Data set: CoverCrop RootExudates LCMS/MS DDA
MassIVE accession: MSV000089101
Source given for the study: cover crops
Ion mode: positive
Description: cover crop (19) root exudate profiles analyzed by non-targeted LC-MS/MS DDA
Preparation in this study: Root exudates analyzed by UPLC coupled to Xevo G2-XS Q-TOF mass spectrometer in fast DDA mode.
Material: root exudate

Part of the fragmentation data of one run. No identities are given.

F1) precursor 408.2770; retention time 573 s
[391.304,30%]
[390.317,18%]
[390.300,94%]
[373.283,8%]
[372.300,27%]
[372.284,19%]
[363.310,14%]
[362.309,27%]
[308.226,16%]
[297.152,11%]
[296.146,12%]
[291.216,22%]
[290.214,100%]
[280.230,22%]

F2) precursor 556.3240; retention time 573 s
[516.250,23%]
[496.409,23%]
[429.323,22%]
[391.231,28%]
[385.258,33%]
[261.114,22%]
[256.157,26%]
[232.949,30%]
[137.103,22%]
[133.089,33%]
[133.083,39%]
[100.118,25%]
[89.063,100%]
[89.057,31%]

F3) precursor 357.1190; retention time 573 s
[349.201,41%]
[317.189,64%]
[300.017,47%]
[265.193,48%]
[258.128,43%]
[251.146,38%]
[237.120,49%]
[231.156,100%]
[229.117,35%]
[227.109,79%]
[219.135,35%]
[173.133,37%]
[117.069,36%]
[105.034,86%]

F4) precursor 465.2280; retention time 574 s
[434.265,68%]
[425.229,100%]
[424.299,56%]
[409.178,42%]
[408.766,42%]
[383.229,44%]
[337.194,56%]
[321.218,41%]
[253.118,68%]
[233.147,43%]
[210.083,56%]
[135.080,78%]
[120.058,51%]
[110.036,49%]

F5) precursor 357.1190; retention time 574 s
[342.318,60%]
[341.035,63%]
[340.226,65%]
[317.219,90%]
[317.113,60%]
[315.211,60%]
[274.153,62%]
[180.105,70%]
[173.128,79%]
[149.096,73%]
[143.096,63%]
[123.083,49%]
[105.033,73%]
[93.074,100%]

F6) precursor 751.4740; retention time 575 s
[751.480,100%]
[719.890,2%]
[674.836,1%]
[594.371,1%]
[583.354,1%]
[527.871,1%]
[463.217,2%]
[439.109,2%]
[413.137,1%]
[410.226,1%]
[374.240,1%]
[231.062,2%]
[149.019,1%]
[133.067,2%]

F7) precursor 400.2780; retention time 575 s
[359.238,21%]
[328.962,14%]
[309.190,16%]
[271.169,58%]
[233.187,16%]
[233.124,12%]
[201.014,27%]
[195.125,21%]
[190.150,13%]
[165.091,54%]
[147.087,15%]
[121.064,100%]
[89.066,14%]
[89.060,12%]

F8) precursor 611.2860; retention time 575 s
[591.013,38%]
[589.853,39%]
[565.785,44%]
[513.256,100%]
[495.768,57%]
[486.738,56%]
[412.265,37%]
[369.235,93%]
[368.751,67%]
[354.193,39%]
[316.190,41%]
[221.093,45%]
[207.070,65%]
[133.089,38%]

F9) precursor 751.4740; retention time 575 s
[751.484,100%]
[732.370,2%]
[723.491,2%]
[692.415,1%]
[669.979,3%]
[605.798,1%]
[531.296,1%]
[513.335,1%]
[507.375,1%]
[440.363,1%]
[411.229,3%]
[397.151,1%]
[319.227,1%]
[207.064,1%]

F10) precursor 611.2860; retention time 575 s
[584.247,54%]
[571.296,49%]
[567.245,50%]
[562.839,100%]
[511.070,45%]
[456.198,81%]
[354.115,45%]
[347.262,41%]
[318.253,46%]
[247.055,50%]
[214.126,40%]
[207.064,59%]
[170.062,62%]
[147.065,41%]

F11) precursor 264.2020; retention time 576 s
[262.170,13%]
[249.148,13%]
[236.153,23%]
[235.136,35%]
[222.128,32%]
[221.123,71%]
[220.124,18%]
[207.129,16%]
[207.102,18%]
[192.098,12%]
[179.086,15%]
[149.025,100%]
[93.077,21%]
[84.086,14%]

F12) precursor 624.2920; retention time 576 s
[606.398,50%]
[606.316,77%]
[606.235,78%]
[568.404,53%]
[455.262,53%]
[435.134,56%]
[411.213,99%]
[343.194,52%]
[265.118,49%]
[210.093,86%]
[210.082,100%]
[207.066,43%]
[173.138,86%]
[133.084,44%]

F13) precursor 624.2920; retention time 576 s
[608.320,16%]
[607.402,17%]
[603.982,15%]
[570.400,25%]
[545.278,18%]
[484.336,20%]
[411.197,17%]
[409.195,16%]
[389.274,16%]
[342.210,17%]
[210.094,100%]
[210.082,39%]
[207.065,20%]
[135.083,17%]

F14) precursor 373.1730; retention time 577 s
[313.179,20%]
[281.154,46%]
[277.122,61%]
[263.146,35%]
[260.122,19%]
[253.162,36%]
[250.135,20%]
[249.129,100%]
[235.151,77%]
[231.122,20%]
[221.134,18%]
[221.095,25%]
[207.121,28%]
[179.086,17%]

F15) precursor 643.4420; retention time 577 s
[634.870,11%]
[615.841,15%]
[603.293,16%]
[565.598,10%]
[302.102,11%]
[227.204,15%]
[198.990,10%]
[177.108,16%]
[141.167,13%]
[135.105,13%]
[133.087,100%]
[101.058,17%]
[89.061,36%]
[85.102,13%]

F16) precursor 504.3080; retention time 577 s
[504.313,18%]
[486.324,4%]
[473.344,6%]
[458.387,4%]
[424.154,4%]
[424.142,6%]
[388.217,4%]
[381.115,6%]
[281.123,3%]
[237.145,4%]
[229.108,4%]
[171.079,5%]
[100.113,100%]
[77.043,3%]

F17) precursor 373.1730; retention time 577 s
[281.154,51%]
[278.128,19%]
[277.128,63%]
[277.115,25%]
[267.138,21%]
[263.146,31%]
[259.116,20%]
[253.163,44%]
[249.129,100%]
[235.149,46%]
[221.133,30%]
[221.095,21%]
[207.118,26%]
[193.105,66%]

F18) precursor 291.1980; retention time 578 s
[277.176,42%]
[249.148,46%]
[248.114,73%]
[219.123,50%]
[202.084,44%]
[201.068,100%]
[184.119,45%]
[181.098,49%]
[150.054,38%]
[136.046,36%]
[128.061,38%]
[107.086,47%]
[107.048,46%]
[91.059,43%]

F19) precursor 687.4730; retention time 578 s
[671.432,18%]
[670.417,18%]
[635.101,19%]
[606.239,18%]
[221.143,20%]
[213.097,15%]
[185.197,19%]
[177.122,43%]
[177.112,14%]
[141.162,20%]
[133.097,20%]
[133.087,100%]
[89.067,19%]
[89.062,67%]

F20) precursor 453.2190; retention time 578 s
[435.322,10%]
[417.327,11%]
[413.251,13%]
[371.166,100%]
[332.260,10%]
[251.221,16%]
[238.114,28%]
[233.153,18%]
[211.153,9%]
[187.154,10%]
[187.115,11%]
[173.128,13%]
[166.101,12%]
[135.084,9%]

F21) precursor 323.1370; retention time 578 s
[277.120,28%]
[264.147,29%]
[250.128,38%]
[249.127,100%]
[245.133,30%]
[245.121,25%]
[241.116,35%]
[235.090,34%]
[221.094,26%]
[208.120,40%]
[207.081,30%]
[206.107,30%]
[193.101,68%]
[105.067,28%]

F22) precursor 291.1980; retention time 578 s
[291.201,53%]
[246.194,56%]
[236.153,57%]
[234.142,91%]
[221.094,59%]
[189.127,60%]
[171.117,100%]
[162.103,70%]
[156.069,60%]
[149.051,61%]
[133.067,89%]
[125.029,69%]
[120.092,81%]
[81.073,77%]

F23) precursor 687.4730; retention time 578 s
[678.356,10%]
[669.345,11%]
[647.275,15%]
[557.385,9%]
[525.274,11%]
[508.252,8%]
[347.376,11%]
[280.123,13%]
[215.107,9%]
[207.060,13%]
[177.113,17%]
[133.087,100%]
[103.059,10%]
[89.060,27%]

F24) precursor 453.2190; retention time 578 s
[412.177,5%]
[407.298,12%]
[372.169,6%]
[371.162,100%]
[354.186,8%]
[238.122,17%]
[237.115,5%]
[210.098,5%]
[187.145,5%]
[171.119,5%]
[167.102,5%]
[138.073,6%]
[138.063,16%]
[121.101,7%]

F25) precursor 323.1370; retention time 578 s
[283.231,29%]
[263.147,81%]
[249.131,56%]
[248.122,29%]
[247.151,29%]
[235.150,32%]
[235.115,41%]
[217.122,45%]
[207.081,43%]
[193.101,100%]
[193.063,29%]
[189.129,35%]
[179.086,39%]
[119.090,31%]

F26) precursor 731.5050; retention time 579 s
[622.342,30%]
[418.261,56%]
[349.189,25%]
[313.287,36%]
[291.224,42%]
[233.179,96%]
[177.115,85%]
[177.107,40%]
[175.130,35%]
[141.164,44%]
[133.090,100%]
[133.081,46%]
[107.050,29%]
[89.068,73%]

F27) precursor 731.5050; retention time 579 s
[603.347,17%]
[561.937,16%]
[523.379,27%]
[349.256,17%]
[291.211,34%]
[233.172,25%]
[221.141,17%]
[177.121,38%]
[133.096,25%]
[133.088,100%]
[117.091,78%]
[89.069,37%]
[89.063,22%]
[89.057,22%]

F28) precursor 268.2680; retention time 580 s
[224.154,50%]
[222.133,64%]
[211.133,52%]
[210.126,100%]
[197.122,44%]
[195.115,67%]
[184.110,75%]
[181.099,58%]
[179.090,77%]
[178.080,46%]
[172.116,68%]
[171.105,68%]
[170.097,57%]
[167.086,58%]

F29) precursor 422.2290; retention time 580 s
[341.190,14%]
[341.174,33%]
[295.170,21%]
[295.136,31%]
[281.157,50%]
[281.145,17%]
[267.148,38%]
[267.138,100%]
[263.142,38%]
[253.157,21%]
[249.129,40%]
[239.145,30%]
[235.149,21%]
[221.132,14%]

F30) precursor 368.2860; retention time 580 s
[324.333,59%]
[251.225,18%]
[250.218,100%]
[232.214,18%]
[222.219,45%]
[180.172,10%]
[176.147,9%]
[166.159,41%]
[152.144,34%]
[149.132,9%]
[138.126,9%]
[107.089,16%]
[100.112,13%]
[98.098,10%]

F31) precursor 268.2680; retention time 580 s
[225.162,41%]
[225.144,49%]
[224.144,52%]
[208.120,46%]
[184.127,58%]
[184.115,53%]
[179.082,44%]
[171.116,100%]
[170.101,54%]
[165.073,49%]
[157.098,42%]
[143.093,45%]
[107.086,57%]
[91.062,49%]

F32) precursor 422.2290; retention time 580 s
[341.180,59%]
[313.179,16%]
[309.146,21%]
[295.134,22%]
[282.157,20%]
[281.153,65%]
[277.124,40%]
[268.143,16%]
[267.140,100%]
[263.141,49%]
[253.160,27%]
[249.126,48%]
[239.143,35%]
[237.169,17%]

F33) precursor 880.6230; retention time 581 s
[880.620,100%]
[864.622,6%]
[864.589,9%]
[863.598,20%]
[574.216,2%]
[397.243,2%]
[353.216,2%]
[273.239,5%]
[221.138,2%]
[177.118,3%]
[177.108,2%]
[141.167,3%]
[133.086,14%]
[89.060,4%]

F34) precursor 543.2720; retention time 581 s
[526.385,6%]
[469.237,9%]
[404.172,7%]
[378.275,30%]
[377.266,100%]
[326.193,10%]
[292.194,6%]
[283.135,6%]
[243.217,6%]
[229.048,42%]
[207.070,18%]
[207.063,6%]
[103.038,6%]
[100.120,6%]

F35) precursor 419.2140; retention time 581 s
[337.169,17%]
[294.858,12%]
[274.029,12%]
[248.950,11%]
[240.130,22%]
[239.142,14%]
[239.126,100%]
[221.117,13%]
[213.133,12%]
[207.082,16%]
[204.107,21%]
[203.107,11%]
[187.109,20%]
[145.103,13%]

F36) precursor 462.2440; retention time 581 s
[445.332,77%]
[404.232,66%]
[380.107,73%]
[366.177,68%]
[321.178,66%]
[320.180,100%]
[320.167,59%]
[319.168,61%]
[301.149,90%]
[292.172,61%]
[224.112,57%]
[133.082,92%]
[102.074,81%]
[80.058,69%]

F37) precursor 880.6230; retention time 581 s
[880.621,100%]
[864.623,2%]
[864.579,3%]
[863.616,4%]
[863.591,14%]
[694.684,2%]
[537.411,2%]
[229.220,2%]
[221.137,3%]
[177.111,2%]
[141.170,2%]
[133.085,7%]
[117.093,2%]
[89.064,4%]

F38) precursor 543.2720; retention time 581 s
[485.778,9%]
[415.211,14%]
[388.241,12%]
[387.212,12%]
[378.273,26%]
[377.267,100%]
[359.231,14%]
[292.191,17%]
[274.220,20%]
[229.051,21%]
[221.052,10%]
[207.066,19%]
[207.058,9%]
[178.080,14%]

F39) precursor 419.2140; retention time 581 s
[402.298,32%]
[355.267,27%]
[333.194,23%]
[303.162,23%]
[272.140,32%]
[245.151,22%]
[240.135,46%]
[239.134,100%]
[221.113,47%]
[217.968,35%]
[203.102,44%]
[135.085,33%]
[121.101,23%]
[59.048,27%]

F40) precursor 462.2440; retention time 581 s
[348.171,39%]
[328.221,46%]
[309.199,38%]
[300.247,37%]
[294.161,43%]
[288.207,60%]
[261.044,79%]
[195.127,47%]
[186.108,40%]
[133.087,84%]
[102.070,61%]
[89.060,80%]
[87.048,37%]
[80.062,100%]

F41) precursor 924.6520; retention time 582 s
[924.651,100%]
[908.626,3%]
[907.630,12%]
[829.911,4%]
[767.467,2%]
[722.609,2%]
[493.383,2%]
[353.224,2%]
[177.114,4%]
[175.102,3%]
[161.128,3%]
[141.162,2%]
[133.086,7%]
[89.061,3%]

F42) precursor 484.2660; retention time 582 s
[484.272,86%]
[473.702,24%]
[427.206,56%]
[351.216,25%]
[319.192,27%]
[259.163,51%]
[225.232,25%]
[202.163,28%]
[177.110,46%]
[146.094,43%]
[135.086,24%]
[133.087,100%]
[124.081,50%]
[89.057,66%]

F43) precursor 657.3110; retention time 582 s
[366.138,3%]
[366.120,12%]
[365.121,100%]

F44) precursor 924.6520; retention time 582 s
[924.647,100%]
[908.645,4%]
[907.631,17%]
[804.440,2%]
[785.429,2%]
[744.834,3%]
[703.414,2%]
[501.236,2%]
[265.166,4%]
[177.122,4%]
[141.157,2%]
[133.086,5%]
[89.061,3%]
[89.051,2%]

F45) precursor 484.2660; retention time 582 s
[484.266,42%]
[407.232,37%]
[385.223,37%]
[383.214,87%]
[291.207,49%]
[291.195,81%]
[265.183,41%]
[225.046,35%]
[221.143,100%]
[124.090,65%]
[102.063,54%]
[99.110,41%]
[89.059,44%]
[69.076,37%]

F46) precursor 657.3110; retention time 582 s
[366.127,13%]
[365.120,100%]

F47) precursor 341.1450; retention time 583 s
[281.150,29%]
[263.149,28%]
[253.161,43%]
[249.127,35%]
[235.149,89%]
[225.167,42%]
[221.098,25%]
[209.135,21%]
[207.128,26%]
[207.116,100%]
[193.106,79%]
[171.080,26%]
[129.072,26%]
[109.071,22%]

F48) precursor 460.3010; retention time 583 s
[446.175,6%]
[443.330,4%]
[419.267,6%]
[380.105,5%]
[346.213,4%]
[337.185,4%]
[319.929,5%]
[209.093,6%]
[200.071,4%]
[134.069,5%]
[101.119,5%]
[100.113,100%]
[83.088,5%]
[83.078,5%]

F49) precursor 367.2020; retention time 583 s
[327.140,25%]
[311.170,70%]
[281.138,14%]
[271.081,7%]
[256.114,6%]
[255.104,65%]
[251.143,12%]
[237.092,7%]
[226.111,11%]
[199.046,15%]
[196.101,8%]
[195.088,13%]
[191.089,100%]
[135.026,19%]

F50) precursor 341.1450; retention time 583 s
[253.164,33%]
[249.131,61%]
[235.160,28%]
[235.148,61%]
[221.133,57%]
[221.096,40%]
[209.135,38%]
[207.115,100%]
[193.102,75%]
[183.117,28%]
[171.080,60%]
[169.104,34%]
[165.071,34%]
[105.070,27%]

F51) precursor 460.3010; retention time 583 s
[370.217,3%]
[365.188,4%]
[347.168,3%]
[335.184,2%]
[309.187,3%]
[279.144,2%]
[242.011,5%]
[189.014,7%]
[175.149,3%]
[123.082,2%]
[101.120,5%]
[100.114,100%]
[100.077,2%]
[83.086,5%]

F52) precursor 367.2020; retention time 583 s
[327.142,22%]
[311.173,100%]
[281.142,13%]
[271.084,9%]
[255.107,57%]
[255.098,25%]
[251.145,11%]
[199.041,13%]
[195.084,17%]
[191.090,93%]
[165.115,14%]
[153.037,9%]
[135.031,15%]
[135.024,16%]

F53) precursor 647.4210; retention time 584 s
[321.246,10%]
[278.223,9%]
[277.218,100%]
[233.200,9%]
[233.188,31%]
[211.132,8%]
[191.107,10%]
[177.111,39%]
[165.091,13%]
[147.085,8%]
[133.085,90%]
[131.070,11%]
[121.064,9%]
[89.059,21%]

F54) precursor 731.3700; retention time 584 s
[384.209,14%]
[383.204,100%]
[372.168,4%]
[371.161,17%]

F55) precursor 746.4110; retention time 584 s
[746.415,6%]
[400.184,3%]
[399.178,15%]
[388.164,2%]
[387.210,5%]
[387.158,2%]
[387.134,26%]
[386.212,39%]
[385.211,100%]
[384.208,99%]
[383.205,76%]
[210.128,4%]
[100.112,3%]

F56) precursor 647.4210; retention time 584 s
[321.242,7%]
[278.228,11%]
[277.217,71%]
[233.190,28%]
[209.117,9%]
[177.111,31%]
[165.092,19%]
[149.102,9%]
[147.079,7%]
[133.086,100%]
[131.069,10%]
[121.071,10%]
[89.061,45%]
[87.044,10%]

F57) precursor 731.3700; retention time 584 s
[384.205,11%]
[383.204,100%]
[371.164,16%]

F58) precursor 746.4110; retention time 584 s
[406.102,3%]
[399.178,20%]
[387.199,2%]
[387.137,32%]
[386.214,41%]
[385.209,76%]
[384.207,100%]
[383.205,79%]
[316.150,2%]
[105.100,2%]
[100.116,2%]

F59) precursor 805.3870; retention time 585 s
[765.320,4%]
[686.336,4%]
[686.311,14%]
[685.312,39%]
[644.304,18%]
[643.300,100%]
[612.233,5%]
[611.241,12%]
[570.237,4%]
[569.230,3%]
[527.224,3%]
[445.217,3%]
[445.167,4%]
[421.083,3%]

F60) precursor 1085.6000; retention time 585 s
[1080.939,4%]
[1067.520,2%]
[973.533,2%]
[855.922,2%]
[830.586,4%]
[807.418,3%]
[790.953,3%]
[759.397,2%]
[727.362,3%]
[726.368,43%]
[725.438,12%]
[725.357,100%]
[643.304,5%]

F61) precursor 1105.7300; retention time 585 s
[1058.536,26%]
[1015.021,24%]
[929.512,25%]
[780.365,31%]
[757.490,16%]
[747.353,100%]
[745.329,26%]
[745.170,14%]
[729.414,16%]
[703.316,18%]
[617.413,15%]
[400.188,14%]
[384.209,19%]
[383.202,25%]

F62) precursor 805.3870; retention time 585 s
[686.317,17%]
[686.296,6%]
[685.348,5%]
[685.308,35%]
[657.321,7%]
[644.304,34%]
[643.302,100%]
[612.234,4%]
[611.244,10%]
[611.219,3%]
[570.225,4%]
[495.152,4%]
[131.070,7%]
[117.097,3%]

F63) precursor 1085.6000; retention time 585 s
[1085.595,66%]
[968.099,3%]
[946.890,3%]
[872.096,4%]
[759.368,7%]
[757.374,4%]
[726.375,18%]
[726.353,13%]
[725.431,4%]
[725.399,6%]
[725.358,100%]
[711.376,5%]
[661.393,3%]
[576.116,3%]

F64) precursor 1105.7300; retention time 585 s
[1105.723,100%]
[1086.501,6%]
[1077.535,7%]
[1076.284,9%]
[1064.600,14%]
[864.213,6%]
[795.602,6%]
[768.394,20%]
[757.474,11%]
[747.380,16%]
[747.348,32%]
[727.463,7%]
[631.364,9%]
[256.197,8%]

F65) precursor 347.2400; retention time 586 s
[330.264,6%]
[329.258,100%]
[311.249,5%]
[301.263,6%]
[291.205,11%]
[276.186,7%]
[273.193,5%]
[219.184,12%]
[204.162,4%]
[179.161,10%]
[177.140,7%]
[147.092,6%]
[123.094,5%]
[122.087,9%]

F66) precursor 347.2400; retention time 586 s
[330.273,15%]
[330.258,11%]
[329.261,100%]
[301.271,10%]
[291.208,11%]
[276.192,6%]
[276.181,7%]
[219.186,25%]
[217.174,6%]
[149.106,7%]
[148.103,8%]
[147.094,6%]
[123.094,5%]
[122.086,8%]

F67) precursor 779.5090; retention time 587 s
[365.268,8%]
[321.247,12%]
[277.217,41%]
[235.132,8%]
[233.193,15%]
[221.139,12%]
[177.114,57%]
[175.095,17%]
[175.087,9%]
[165.092,8%]
[133.087,100%]
[131.068,9%]
[89.059,32%]
[87.044,18%]

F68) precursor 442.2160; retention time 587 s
[402.181,59%]
[401.182,100%]
[401.164,67%]
[383.306,35%]
[360.179,25%]
[305.165,29%]
[253.035,25%]
[177.117,36%]
[150.098,26%]
[133.085,40%]
[121.065,96%]
[120.084,26%]
[102.074,27%]
[89.063,66%]

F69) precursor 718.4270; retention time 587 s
[709.213,46%]
[700.478,83%]
[699.641,48%]
[691.750,71%]
[656.376,44%]
[604.412,73%]
[328.330,46%]
[295.674,81%]
[266.969,47%]
[221.149,52%]
[133.087,100%]

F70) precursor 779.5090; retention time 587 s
[321.238,12%]
[277.232,10%]
[277.215,49%]
[235.137,16%]
[233.189,13%]
[221.138,15%]
[219.126,10%]
[177.127,12%]
[177.114,45%]
[175.097,19%]
[133.088,100%]
[131.079,7%]
[131.070,12%]
[89.061,52%]

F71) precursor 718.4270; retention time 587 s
[696.390,38%]
[679.405,60%]
[569.770,43%]
[547.180,46%]
[545.328,47%]
[431.225,37%]
[371.164,58%]
[321.230,43%]
[305.189,100%]
[305.172,83%]
[231.173,39%]
[207.058,39%]
[177.116,52%]
[102.065,51%]

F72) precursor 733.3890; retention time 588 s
[733.399,100%]
[697.324,1%]
[677.372,2%]
[658.357,2%]
[644.352,2%]
[617.640,1%]
[594.976,1%]
[588.311,2%]
[548.423,2%]
[439.888,1%]
[424.226,1%]
[379.132,1%]
[365.254,2%]
[282.063,3%]

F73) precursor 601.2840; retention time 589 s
[583.450,17%]
[581.323,17%]
[497.256,19%]
[378.271,31%]
[377.268,96%]
[363.147,17%]
[309.137,22%]
[309.122,24%]
[247.057,68%]
[210.095,51%]
[210.084,100%]
[193.093,23%]
[123.042,17%]
[110.036,47%]

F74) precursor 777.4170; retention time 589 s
[777.409,100%]
[769.423,8%]
[737.243,7%]
[719.321,8%]
[671.840,6%]
[615.389,8%]
[614.931,9%]
[514.766,10%]
[497.309,8%]
[431.160,7%]
[428.316,7%]
[187.160,8%]
[161.063,6%]
[144.084,6%]

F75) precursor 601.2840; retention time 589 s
[378.276,22%]
[377.262,73%]
[292.234,13%]
[265.103,15%]
[247.213,14%]
[247.057,45%]
[243.089,16%]
[221.142,15%]
[214.098,16%]
[210.098,32%]
[210.086,100%]
[149.018,15%]
[123.039,28%]
[110.037,35%]

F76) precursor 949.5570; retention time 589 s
[949.550,100%]
[938.543,1%]
[911.942,1%]
[902.462,1%]
[893.211,1%]
[884.688,1%]
[856.671,1%]
[821.920,1%]
[802.858,1%]
[615.625,1%]
[601.307,3%]
[521.214,1%]
[492.730,1%]
[294.131,4%]

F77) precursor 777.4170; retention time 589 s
[777.410,100%]
[769.421,4%]
[743.458,4%]
[714.912,3%]
[710.320,3%]
[677.923,3%]
[658.736,3%]
[619.398,4%]
[590.295,3%]
[537.256,5%]
[535.253,4%]
[429.210,6%]
[340.177,6%]
[136.068,3%]

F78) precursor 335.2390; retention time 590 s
[318.261,11%]
[317.260,100%]
[290.264,2%]
[289.266,25%]
[274.207,2%]
[233.202,5%]
[219.193,2%]
[219.183,4%]
[179.154,3%]
[177.136,2%]
[165.148,2%]
[165.139,4%]
[164.124,2%]
[109.074,2%]

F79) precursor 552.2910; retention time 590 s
[530.788,47%]
[530.291,100%]
[530.269,38%]
[519.336,38%]
[511.188,56%]
[508.288,46%]
[414.226,43%]
[273.089,64%]
[233.071,38%]
[133.084,75%]
[131.071,39%]
[121.062,38%]
[102.072,61%]
[101.060,68%]

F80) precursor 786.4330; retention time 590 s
[786.421,32%]
[768.431,8%]
[750.422,8%]
[733.432,5%]
[732.408,5%]
[703.405,14%]
[702.403,34%]
[510.334,4%]
[484.368,25%]
[483.370,100%]
[355.691,4%]
[331.180,6%]
[304.076,7%]
[125.098,4%]

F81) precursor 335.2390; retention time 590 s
[318.262,31%]
[317.259,100%]
[290.262,3%]
[289.264,44%]
[247.181,4%]
[233.197,4%]
[219.195,11%]
[218.187,3%]
[179.158,8%]
[165.140,4%]
[164.132,8%]
[135.101,4%]
[133.082,3%]
[109.073,4%]

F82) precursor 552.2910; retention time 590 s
[552.291,100%]
[524.985,16%]
[479.144,17%]
[388.216,21%]
[380.236,23%]
[369.269,16%]
[339.286,18%]
[273.098,18%]
[195.117,19%]
[133.083,15%]
[132.074,29%]
[129.102,20%]
[123.079,16%]
[89.056,21%]

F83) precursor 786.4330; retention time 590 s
[786.432,46%]
[769.432,7%]
[768.429,14%]
[750.418,6%]
[746.339,4%]
[732.416,5%]
[732.397,4%]
[703.416,6%]
[703.392,4%]
[702.400,16%]
[484.390,8%]
[484.370,16%]
[483.371,100%]
[220.038,9%]

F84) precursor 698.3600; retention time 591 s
[680.439,20%]
[574.196,29%]
[514.215,24%]
[449.149,41%]
[441.857,24%]
[421.122,100%]
[421.107,99%]
[420.124,19%]
[371.163,23%]
[319.227,20%]
[293.208,27%]
[207.067,34%]
[107.089,20%]
[103.085,27%]

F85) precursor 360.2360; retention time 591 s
[319.230,11%]
[278.195,7%]
[268.305,9%]
[268.297,5%]
[262.164,5%]
[261.162,100%]
[260.172,6%]
[179.085,8%]
[162.059,6%]
[108.087,14%]
[108.078,8%]
[98.099,5%]
[81.077,6%]
[81.069,11%]

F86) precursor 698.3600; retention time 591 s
[682.314,7%]
[681.339,7%]
[642.342,9%]
[553.330,10%]
[421.112,100%]
[391.191,7%]
[383.198,8%]
[381.183,10%]
[339.171,14%]
[303.162,8%]
[193.125,7%]
[177.095,8%]
[143.084,8%]
[140.869,8%]

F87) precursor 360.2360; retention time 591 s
[279.131,14%]
[278.190,28%]
[261.169,51%]
[261.157,100%]
[245.199,16%]
[234.187,16%]
[217.168,14%]
[179.086,15%]
[179.077,17%]
[164.071,16%]
[162.052,15%]
[108.082,59%]
[95.094,15%]
[93.075,16%]

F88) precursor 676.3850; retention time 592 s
[641.330,95%]
[584.282,74%]
[520.813,45%]
[479.242,78%]
[453.108,82%]
[448.290,59%]
[265.107,100%]
[257.171,76%]
[247.143,40%]
[210.152,48%]
[207.067,85%]
[133.079,46%]
[99.015,60%]
[89.060,48%]

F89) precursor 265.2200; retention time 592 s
[251.166,87%]
[222.126,43%]
[195.108,35%]
[182.110,30%]
[166.129,27%]
[150.130,35%]
[150.027,35%]
[149.028,100%]
[149.021,42%]
[121.028,55%]
[105.075,31%]
[97.106,27%]
[95.087,58%]
[93.070,47%]

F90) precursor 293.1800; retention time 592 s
[211.132,5%]
[179.096,6%]
[165.132,9%]
[160.115,5%]
[158.108,6%]
[152.117,6%]
[151.113,100%]
[121.066,7%]
[95.051,25%]
[95.043,5%]
[93.070,8%]
[91.058,5%]
[81.039,6%]
[81.031,5%]

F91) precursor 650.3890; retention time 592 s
[650.398,36%]
[641.346,10%]
[632.442,19%]
[607.404,10%]
[510.391,48%]
[509.397,54%]
[509.379,100%]
[433.299,11%]
[426.280,19%]
[355.087,21%]
[339.176,12%]
[255.161,26%]
[199.136,10%]
[133.090,14%]
